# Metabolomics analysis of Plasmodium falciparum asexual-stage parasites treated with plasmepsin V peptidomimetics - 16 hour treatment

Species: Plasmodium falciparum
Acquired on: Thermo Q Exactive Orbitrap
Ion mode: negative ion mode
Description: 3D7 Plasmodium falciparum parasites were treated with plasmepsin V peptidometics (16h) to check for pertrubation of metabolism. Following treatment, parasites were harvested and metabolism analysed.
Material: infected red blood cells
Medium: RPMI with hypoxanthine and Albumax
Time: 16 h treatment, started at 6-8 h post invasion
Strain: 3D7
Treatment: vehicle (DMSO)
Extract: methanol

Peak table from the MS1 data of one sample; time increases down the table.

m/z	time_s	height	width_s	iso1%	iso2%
96.988	666	8.3e4	7	-	-
171.066	667	6.8e4	24	-	-
505.929	670	1.1e5	14	-	-
665.331	670	6.6e4	11	-	-
611.895	670	5.9e4	13	-	-
771.297	670	5.6e4	16	-	-
248.114	670	4.9e4	15	-	-
319.077	671	1.3e5	11	17	-
571.901	671	1.1e5	14	22	-
186.114	671	4.8e4	15	-	-
150.040	672	1.3e5	14	-	-
465.937	672	1.1e5	13	-	-
192.034	672	9.1e4	26	-	-
677.867	672	5.9e4	14	-	-
399.965	672	5.9e4	10	-	-
698.315	672	5.1e4	12	-	-
577.329	674	9.7e4	13	37	-
363.120	675	1.0e5	16	23	-
265.057	675	1.0e5	16	-	-
371.022	675	6.9e4	16	-	-
476.986	675	6.5e4	17	-	-
331.029	676	8.3e4	19	-	-
232.083	677	2.7e5	16	10	-
385.945	677	1.3e5	18	25	-
436.994	677	9.6e4	14	23	-
524.896	678	7.1e4	12	-	-
418.931	679	1.3e5	15	-	-
650.859	679	4.7e4	6	-	-
471.913	680	9.0e4	16	38	-
542.957	680	8.7e4	18	-	-
226.069	680	5.2e4	14	-	-
116.929	681	2.8e5	96	-	-
143.916	681	5.5e4	8	-	-
249.055	683	1.8e5	15	-	-
438.927	683	1.1e5	18	-	-
365.949	683	8.5e4	19	-	-
423.153	685	6.6e4	15	-	-
526.829	685	5.6e4	9	-	-
462.869	687	1.2e5	69	-	-
203.104	688	1.6e5	15	-	-
185.003	690	6.7e4	14	-	-
397.860	692	1.1e5	42	-	-
137.036	694	1.6e5	17	6	-
109.041	694	7.9e4	16	-	-
280.092	694	7.0e4	14	-	-
163.061	695	2.1e5	20	-	-
302.074	695	9.8e4	15	-	-
224.166	695	8.3e4	124	-	-
514.002	695	6.1e4	13	-	-
448.031	695	4.8e4	13	-	-
93.046	696	6.7e4	16	-	-
408.038	697	7.4e4	15	-	-
350.103	698	8.7e4	14	12	-
189.088	700	2.7e5	16	9	-
408.855	700	5.2e4	33	-	-
119.035	704	2.5e5	36	-	-
364.874	704	1.2e5	42	-	-
450.842	704	8.5e4	39	-	-
378.134	704	6.9e4	15	14	-
291.895	706	1.6e5	42	-	-
311.892	706	1.3e5	37	-	-
417.976	706	8.3e4	79	-	-
483.947	706	7.1e4	49	-	-
165.077	707	9.7e4	15	-	-
258.909	707	6.9e4	27	-	-
629.905	707	5.3e4	45	-	-
355.873	708	4.9e4	20	-	-
344.878	710	1.5e5	47	-	-
238.913	710	8.3e4	26	-	-
505.991	710	6.5e4	37	-	-
220.083	711	2.4e5	36	-	-
394.851	711	1.1e5	53	-	-
126.905	711	7.4e4	20	-	-
283.078	711	4.8e4	37	-	-
417.857	712	9.1e4	41	-	-
100.040	713	8.4e4	33	-	-
500.817	714	9.6e4	45	-	-
611.957	714	7.2e4	53	-	-
589.912	714	6.6e4	44	-	-
96.970	714	5.2e4	56	-	-
434.843	716	7.1e4	39	-	-
256.059	717	4.8e4	36	-	-
112.986	718	4.7e4	43	-	-
254.067	719	1.2e5	16	-	-
253.087	719	5.4e4	18	-	-
168.050	720	8.9e4	175	-	-
105.019	721	1.2e5	19	-	-
201.125	722	2.2e5	15	12	-
539.929	723	7.8e4	15	-	-
129.019	724	1.3e5	27	-	-
156.064	724	1.1e5	15	-	-
190.072	724	8.1e4	17	-	-
416.842	724	7.0e4	55	-	-
473.957	724	5.2e4	14	-	-
337.162	725	6.3e4	13	-	-
255.133	725	6.1e4	12	-	-
350.870	725	5.8e4	63	-	-
433.966	726	4.8e4	7	-	-
377.983	727	1.4e5	72	-	-
301.141	727	5.0e4	18	-	-
177.024	728	4.9e4	14	-	-
398.131	729	8.6e4	26	-	-
169.012	729	6.9e4	28	-	-
245.114	730	1.2e5	15	-	-
179.045	730	8.3e4	27	-	-
209.067	730	1.1e5	16	-	-
122.976	730	5.1e4	112	-	-
224.056	731	1.6e5	15	16	-
115.004	731	6.5e4	23	-	-
569.266	732	1.3e5	107	-	-
165.040	732	1.0e5	20	-	-
253.117	732	6.0e4	11	-	-
199.023	733	2.0e5	28	9	-
290.030	733	1.2e5	63	-	-
159.030	733	5.0e4	27	-	-
629.378	735	1.7e5	22	34	-
139.040	735	7.6e4	13	-	-
316.098	735	6.7e4	13	-	-
227.167	735	4.7e4	106	-	-
577.905	736	7.9e4	19	12	-
643.879	736	6.3e4	18	-	-
431.949	737	2.2e5	16	12	-
537.913	737	1.6e5	17	-	-
198.038	737	8.8e4	19	-	-
409.968	737	6.0e4	15	-	-
471.942	738	1.6e5	16	17	-
154.049	738	1.0e5	19	-	-
291.092	739	2.6e5	19	20	-
251.101	739	1.9e5	14	-	-
200.056	739	1.1e5	35	20	-
566.393	739	8.9e4	16	-	-
465.924	739	6.1e4	18	-	-
325.985	740	2.6e5	16	9	-
365.977	740	2.1e5	16	9	-
568.995	740	5.2e4	12	-	-
453.335	741	1.8e5	151	-	-
128.035	741	1.0e5	28	-	-
260.013	741	8.4e4	13	-	-
359.961	741	7.5e4	16	-	-
425.933	741	7.4e4	17	-	-
334.052	741	5.7e4	24	-	-
312.069	741	5.6e4	36	-	-
319.968	741	5.3e4	16	-	-
531.897	743	5.6e4	19	-	-
222.039	744	1.3e5	19	-	-
289.141	744	5.9e4	15	-	-
258.060	744	5.5e4	10	-	-
312.011	747	1.8e5	77	-	-
260.114	749	1.5e5	14	-	-
386.041	749	8.1e4	14	-	-
117.019	749	5.5e4	17	-	-
364.059	750	1.4e5	14	18	-
306.898	750	6.5e4	22	-	-
111.020	751	1.8e5	16	-	-
291.895	751	6.9e4	9	-	-
309.034	751	5.3e4	15	-	-
328.879	752	1.6e5	20	-	-
250.037	752	1.5e5	168	6	-
500.816	752	5.4e4	14	-	-
288.886	752	5.2e4	15	-	-
434.843	752	5.2e4	19	-	-
262.907	753	1.1e5	60	-	-
272.019	754	6.1e4	57	-	-
253.087	756	1.4e5	15	11	-
519.941	758	6.7e4	17	-	-
245.043	758	5.4e4	13	-	-
453.970	759	1.0e5	24	-	-
220.119	759	1.0e5	15	-	-
158.119	759	6.4e4	15	-	-
222.098	760	2.1e5	16	-	-
679.505	760	8.7e4	118	-	-
472.089	760	6.6e4	16	-	-
246.981	760	5.8e4	13	-	-
101.024	761	1.1e5	17	-	-
206.103	761	5.7e4	14	-	-
320.093	761	5.7e4	12	-	-
173.044	762	9.2e4	16	-	-
348.006	763	2.5e5	22	13	-
413.977	763	1.8e5	23	-	-
144.103	763	6.3e4	16	-	-
341.172	763	4.8e4	13	-	-
149.046	764	1.7e5	15	-	-
347.159	764	5.5e4	13	-	-
263.013	764	6.5e4	17	-	-
199.001	765	1.4e5	15	-	-
341.989	765	9.4e4	19	-	-
413.137	765	9.2e4	17	25	-
339.111	765	8.9e4	9	-	-
179.029	765	7.4e4	12	-	-
858.571	765	6.6e4	13	46	-
166.975	765	5.2e4	10	-	-
467.079	766	8.2e4	14	-	-
857.563	766	7.4e4	13	-	-
236.024	766	7.3e4	19	-	-
167.021	766	6.3e4	15	-	-
427.086	767	1.6e5	13	21	-
382.112	767	1.3e5	12	-	-
96.970	767	9.7e4	41	-	-
301.996	767	9.1e4	18	-	-
533.050	767	8.2e4	16	-	-
381.102	767	7.2e4	11	-	-
212.057	767	6.3e4	41	-	-
391.996	767	6.0e4	22	-	-
617.356	767	5.4e4	24	59	-
164.035	768	2.5e5	224	-	-
161.046	768	2.5e5	40	-	-
405.105	768	2.4e5	14	28	-
241.031	768	1.4e5	28	-	-
391.155	768	1.3e5	15	-	-
359.120	768	1.3e5	11	-	-
404.094	768	1.0e5	14	-	-
426.076	768	6.4e4	14	-	-
363.980	768	6.0e4	16	-	-
435.119	768	4.8e4	18	-	-
218.023	769	8.4e4	17	-	-
179.087	770	8.2e4	10	-	-
407.961	770	5.9e4	22	-	-
323.987	771	9.3e4	16	-	-
258.015	771	9.0e4	16	-	-
570.268	771	5.9e4	101	38	-
629.378	772	1.6e5	28	-	-
447.953	772	4.8e4	24	-	-
663.339	774	9.4e4	14	31	-
96.970	774	7.6e4	25	-	-
587.367	774	7.2e4	13	33	-
172.958	774	4.8e4	36	-	-
272.018	776	5.6e4	26	-	-
483.119	776	5.0e4	16	-	-
87.009	777	2.4e5	14	-	-
272.976	777	1.0e5	11	-	-
630.382	777	7.2e4	27	-	-
199.023	777	6.9e4	20	-	-
394.851	777	6.0e4	24	-	-
232.983	778	1.7e5	13	-	-
364.119	778	1.6e5	20	24	-
338.948	778	6.9e4	13	-	-
236.078	781	1.8e5	15	12	-
307.003	781	1.0e5	26	-	-
222.915	782	2.6e5	81	-	-
263.038	782	6.2e4	29	-	-
416.842	782	5.6e4	23	-	-
179.087	782	5.0e4	6	-	-
179.029	783	1.1e5	5	-	-
179.069	783	7.2e4	10	-	-
179.078	783	6.3e4	6	-	-
176.057	784	6.8e4	14	-	-
288.120	785	1.8e5	16	15	-
179.044	785	6.7e4	12	-	-
418.035	785	6.1e4	14	-	-
334.052	786	9.6e4	16	22	-
366.080	786	4.8e4	16	32	-
312.070	787	2.8e5	15	14	-
243.049	787	8.9e4	17	-	-
382.136	788	1.4e5	15	-	-
281.088	788	1.4e5	16	12	-
263.077	788	8.7e4	14	-	-
357.106	788	4.8e4	21	-	-
90.971	789	1.3e5	78	-	-
617.374	789	7.7e4	7	43	-
404.118	789	5.4e4	13	-	-
617.380	790	7.9e4	12	42	-
248.021	790	4.8e4	13	-	-
244.906	791	2.2e5	28	-	-
310.878	791	1.4e5	26	-	-
227.079	791	6.3e4	13	-	-
352.082	792	8.3e4	15	-	-
350.870	792	6.9e4	28	-	-
345.104	792	6.4e4	13	-	-
344.853	793	6.6e4	25	-	-
344.099	793	6.4e4	17	-	-
200.942	796	1.1e5	29	-	-
153.017	796	8.7e4	17	-	-
326.852	796	6.9e4	21	-	-
138.942	797	2.0e5	34	-	-
238.889	798	1.1e5	26	-	-
182.931	798	9.7e4	33	-	-
533.253	798	4.7e4	85	16	-
143.035	799	1.2e5	22	-	-
260.880	799	8.8e4	22	-	-
351.060	799	8.7e4	15	24	-
333.050	799	7.0e4	13	-	-
220.887	800	1.7e5	23	-	-
89.024	800	1.5e5	23	-	-
275.075	800	8.4e4	15	-	-
156.952	800	6.6e4	27	-	-
139.040	801	1.1e5	16	9	-
172.917	801	1.1e5	25	-	-
113.024	801	9.1e4	18	-	-
340.059	801	6.1e4	17	-	-
390.020	802	2.0e5	14	16	-
557.144	802	7.4e4	14	22	-
430.013	802	6.6e4	11	-	-
266.011	802	5.1e4	27	-	-
112.986	802	5.0e4	36	-	-
405.994	803	1.6e5	14	13	12
489.972	803	6.5e4	14	-	-
511.958	803	5.9e4	12	-	-
526.119	803	5.3e4	12	-	-
617.356	803	8.5e4	13	37	-
423.995	803	7.1e4	14	-	-
505.945	803	5.3e4	12	-	-
715.103	804	1.0e5	12	37	-
467.994	804	9.1e4	12	-	-
261.055	804	9.0e4	14	-	-
158.535	804	6.5e4	17	-	-
346.100	804	5.2e4	13	-	-
737.084	804	4.9e4	9	-	-
134.048	805	1.8e5	16	-	-
402.013	805	8.1e4	13	-	-
753.058	805	4.8e4	9	-	-
693.121	806	1.9e5	12	22	-
731.078	806	6.7e4	12	19	-
172.525	806	4.7e4	10	-	-
260.071	807	8.0e4	16	-	-
1031.147	807	5.9e4	10	-	-
588.072	808	7.7e4	11	-	-
724.079	808	5.0e4	12	28	-
164.036	809	2.5e5	39	-	-
215.033	809	1.6e5	17	-	-
181.098	809	1.0e5	4	-	-
1009.168	809	9.3e4	10	46	-
243.046	810	2.0e5	12	-	-
684.086	810	2.0e5	13	34	-
550.117	810	1.5e5	10	18	-
566.091	810	1.4e5	10	11	-
248.033	810	8.8e4	12	-	-
346.114	810	8.4e4	11	-	-
361.135	810	7.1e4	8	-	-
572.100	810	5.3e4	9	-	-
1047.121	810	4.9e4	11	-	-
371.137	811	2.6e5	14	19	-
578.010	811	1.3e5	10	-	-
562.035	811	9.2e4	11	-	-
740.052	812	9.5e4	11	-	-
242.067	812	5.3e4	13	-	-
154.916	812	4.8e4	11	-	-
211.084	812	4.7e4	8	-	-
125.900	813	1.4e5	188	-	-
700.059	813	1.4e5	11	36	-
340.967	813	1.1e5	11	-	-
866.165	813	1.1e5	8	-	-
244.067	813	1.0e5	16	-	-
647.388	813	8.7e4	12	-	-
370.141	813	6.9e4	11	-	-
445.070	813	5.8e4	6	-	-
475.255	813	5.7e4	10	-	-
227.202	813	5.3e4	13	-	-
247.043	813	5.0e4	10	-	-
123.902	814	2.4e5	120	-	-
423.088	814	1.9e5	10	10	-
324.993	814	1.2e5	12	-	-
461.043	814	5.9e4	7	-	-
756.027	814	5.4e4	9	-	-
147.030	814	5.4e4	37	-	-
237.029	815	1.9e5	15	-	-
882.139	815	1.4e5	9	43	-
303.010	815	8.0e4	9	-	-
129.019	815	4.8e4	7	-	-
181.041	816	2.2e5	4	-	-
195.036	816	1.8e5	18	-	-
195.017	816	1.6e5	14	-	-
318.984	816	1.0e5	8	-	-
274.995	816	1.0e5	11	-	-
233.007	816	7.5e4	9	-	-
407.115	816	7.1e4	8	-	-
256.236	816	6.7e4	9	-	-
279.049	816	5.8e4	5	-	-
439.060	817	1.6e5	9	-	-
385.135	817	1.3e5	9	-	-
475.038	817	1.2e5	8	-	-
392.160	817	1.1e5	11	-	-
576.032	817	6.5e4	8	-	-
415.086	817	5.7e4	7	-	-
205.072	817	5.5e4	16	-	-
276.986	818	1.9e5	10	-	-
241.027	818	1.7e5	10	-	-
281.028	818	8.8e4	13	-	-
263.018	818	8.0e4	9	-	-
166.023	819	2.5e5	72	-	-
698.080	819	2.3e5	9	31	-
89.024	819	1.4e5	9	-	-
393.081	819	1.2e5	13	-	-
278.984	819	1.0e5	8	-	-
103.999	819	7.9e4	7	-	-
294.179	819	7.8e4	4	-	-
920.110	819	6.4e4	5	-	-
224.056	820	2.9e5	18	-	-
195.032	820	2.3e5	19	-	-
437.083	820	1.6e5	9	-	-
459.065	820	1.2e5	8	-	-
720.063	820	9.1e4	9	-	-
918.115	820	7.3e4	8	-	-
314.960	820	7.1e4	7	-	-
421.110	820	5.8e4	5	-	-
181.085	821	3.0e5	17	-	-
257.001	821	2.3e5	10	-	-
163.061	821	2.2e5	18	-	-
181.094	821	1.5e5	13	-	-
292.960	821	1.2e5	10	-	-
736.035	821	9.2e4	8	-	-
